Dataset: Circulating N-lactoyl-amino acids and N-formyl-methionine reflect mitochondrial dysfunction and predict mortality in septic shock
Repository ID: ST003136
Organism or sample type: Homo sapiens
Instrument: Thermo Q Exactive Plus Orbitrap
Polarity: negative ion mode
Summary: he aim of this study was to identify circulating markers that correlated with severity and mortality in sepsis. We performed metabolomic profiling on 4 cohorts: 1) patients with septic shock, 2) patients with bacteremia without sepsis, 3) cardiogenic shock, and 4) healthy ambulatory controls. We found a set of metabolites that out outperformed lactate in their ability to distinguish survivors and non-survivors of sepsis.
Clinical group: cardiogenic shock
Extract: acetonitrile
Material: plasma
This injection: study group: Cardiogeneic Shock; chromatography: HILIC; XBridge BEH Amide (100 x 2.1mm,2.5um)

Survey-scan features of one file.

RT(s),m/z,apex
192,177.972,1.2e5
192,231.028,1.1e5
192,122.976,1.1e5
192,465.250,1.1e5
192,134.047,1.0e5
192,281.020,1.0e5
192,329.153,9.7e4
192,246.044,9.7e4
192,112.047,9.1e4
192,202.072,9.0e4
192,152.035,8.4e4
192,227.104,7.9e4
192,301.052,7.8e4
192,169.834,7.1e4
192,167.837,6.4e4
192,221.030,6.4e4
192,102.038,6.1e4
192,135.971,6.0e4
192,248.097,6.0e4
192,192.088,5.5e4
192,246.992,5.3e4
192,293.998,5.1e4
192,204.030,4.9e4
192,411.203,4.3e4
192,189.096,3.8e4
192,118.918,3.6e4
193,152.884,7.1e5
193,108.902,4.3e5
193,197.032,4.2e5
193,159.030,3.1e5
193,173.005,3.0e5
193,239.040,1.7e5
193,257.078,1.6e5
193,255.135,1.5e5
193,286.772,1.3e5
193,275.037,1.1e5
193,447.094,1.1e5
193,249.089,1.1e5
193,200.057,8.8e4
193,173.057,8.8e4
193,300.068,8.8e4
193,224.820,7.4e4
193,171.043,7.2e4
193,291.076,6.9e4
193,221.035,6.8e4
193,288.770,6.7e4
193,245.026,6.2e4
193,327.068,5.6e4
193,77.040,5.4e4
193,140.035,5.3e4
193,142.015,5.2e4
193,228.814,5.1e4
193,250.982,4.8e4
193,241.031,4.6e4
193,225.008,4.5e4
193,160.936,4.3e4
193,210.078,4.2e4
193,442.142,4.1e4
193,213.041,3.9e4
193,132.954,3.6e4
193,172.040,3.4e4
195,268.801,5.1e5
195,193.062,4.3e5
195,484.284,4.0e5
195,98.967,3.6e5
195,210.843,3.4e5
195,219.038,2.1e5
195,182.046,2.1e5
195,284.775,2.0e5
195,217.027,2.0e5
195,488.193,1.9e5
195,212.840,1.9e5
195,272.796,1.4e5
195,282.778,1.3e5
195,179.048,1.2e5
195,186.041,1.1e5
195,324.763,1.0e5
195,383.013,9.9e4
195,271.041,9.3e4
195,245.140,9.1e4
195,186.077,8.6e4
195,226.816,8.4e4
195,351.218,8.3e4
195,168.858,7.8e4
195,209.013,7.8e4
195,200.987,7.6e4
195,384.719,6.8e4
195,123.902,6.7e4
195,526.248,6.3e4
195,365.088,6.0e4
195,199.007,6.0e4
195,219.025,5.5e4
195,173.040,4.9e4
195,222.077,4.9e4
195,202.961,4.8e4
195,198.077,4.6e4
195,92.931,4.5e4
195,185.046,4.5e4
195,300.749,4.1e4
195,132.046,3.8e4
195,331.150,3.6e4
195,316.998,3.4e4
196,188.093,4.1e5
196,270.799,3.8e5
196,265.061,2.9e5
196,266.804,2.9e5
196,110.899,2.9e5
196,208.846,2.4e5
196,161.009,2.1e5
196,211.062,2.0e5
196,135.045,1.8e5
196,175.025,1.7e5
196,326.760,1.6e5
196,222.968,1.3e5
196,261.088,1.3e5
196,328.757,1.3e5
196,137.892,1.2e5
196,342.734,8.4e4
196,147.030,8.2e4
196,344.731,7.6e4
196,110.036,7.3e4
196,243.028,7.2e4
196,184.008,6.9e4
196,291.084,6.7e4
196,342.078,6.4e4
196,433.236,6.2e4
196,443.258,6.1e4
196,330.754,6.1e4
196,191.978,6.0e4
196,257.151,6.0e4
196,386.716,5.9e4
196,145.014,5.9e4
196,313.909,5.8e4
196,273.057,5.6e4
196,173.968,5.5e4
196,233.025,5.2e4
196,373.102,5.2e4
196,302.066,5.1e4
196,444.674,5.0e4
196,138.056,4.9e4
196,163.025,4.7e4
196,122.036,4.7e4
196,400.693,4.4e4
196,214.837,4.4e4
196,166.836,4.1e4
196,221.971,4.1e4
196,383.099,4.1e4
196,175.098,4.0e4
196,119.050,3.9e4
196,229.072,3.6e4
197,176.039,7.7e5
197,190.055,5.0e5
197,315.042,4.0e5
197,147.066,2.9e5
197,113.049,2.8e5
197,174.964,2.2e5
197,293.176,1.9e5
197,158.939,1.8e5
197,245.061,1.8e5
197,172.098,1.3e5
197,149.026,1.3e5
197,166.984,1.1e5
197,292.071,9.1e4
197,175.001,8.2e4
197,167.002,7.6e4
197,176.961,6.7e4
197,182.032,6.4e4
197,249.065,5.6e4
197,195.103,5.3e4
197,180.067,5.2e4
197,151.023,4.6e4
197,280.938,4.2e4
197,303.068,3.3e4
198,220.971,3.2e5
198,276.978,2.1e5
198,143.035,1.9e5
198,163.040,1.7e5
198,162.843,1.6e5
198,197.046,1.0e5
198,277.090,1.0e5
198,278.975,8.6e4
198,220.062,7.1e4
198,193.976,6.7e4
198,240.029,6.5e4
198,273.008,6.3e4
198,221.053,4.5e4
198,273.038,3.8e4
199,252.942,4.2e5
199,210.932,2.0e5
199,200.035,1.9e5
199,254.939,1.6e5
199,234.931,1.0e5
199,251.946,1.0e5
199,314.906,9.5e4
199,253.942,7.3e4
199,202.032,7.0e4
199,311.912,5.2e4
199,98.949,3.9e4
199,277.977,3.9e4
200,330.919,4.4e5
